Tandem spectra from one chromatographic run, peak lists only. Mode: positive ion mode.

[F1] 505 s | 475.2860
strong (>30%): 307.1007 251.0408 363.1620
medium (5-30%): 308.1083 364.1647 473.2887 252.0410 419.2287 309.1080 184.0675 365.1753

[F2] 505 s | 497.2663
strong (>30%): 494.5529 495.5562
medium (5-30%): 497.2660 494.4736 184.0693
weak (<5%): 495.3258

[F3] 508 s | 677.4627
strong (>30%): 677.4622
weak (<5%): 184.0683 577.4965

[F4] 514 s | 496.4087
strong (>30%): 494.5538
medium (5-30%): 215.1380
weak (<5%): 133.0847 451.3103

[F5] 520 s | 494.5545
strong (>30%): 494.5530
weak (<5%): 242.2770 184.0678 270.3095

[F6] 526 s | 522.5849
strong (>30%): 522.5833
medium (5-30%): 184.0682 124.9966

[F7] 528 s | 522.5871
strong (>30%): 522.5857
medium (5-30%): 184.0690 520.3273

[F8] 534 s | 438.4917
strong (>30%): 438.4939
medium (5-30%): 438.4284

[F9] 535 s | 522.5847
strong (>30%): 522.5852
medium (5-30%): 184.0693
weak (<5%): 520.3291

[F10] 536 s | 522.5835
strong (>30%): 522.5842
medium (5-30%): 184.0690 365.1029 104.1060
weak (<5%): 270.3035 381.3190 520.5764

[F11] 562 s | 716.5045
strong (>30%): 575.4901 576.4946
medium (5-30%): 538.4716 577.5002 556.4763 306.2733 589.4763 365.0951 109.0984
weak (<5%): 313.2656 575.3818 337.2672 263.2324 280.2585 539.4722 175.1429 123.1137 595.4534 239.2311

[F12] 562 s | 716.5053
strong (>30%): 575.4910 576.4923
medium (5-30%): 538.4753 577.5037 313.2689 589.4749 595.4654 556.4806 306.2723 337.2682 539.4758
weak (<5%): 95.0839 109.0968 239.2344 282.2718 365.0983 263.2350 520.4592

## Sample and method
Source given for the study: food metagenome
MS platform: maXis
Method: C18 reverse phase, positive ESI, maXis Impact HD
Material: food
Title: GFOP - Food - Plate1-26;28
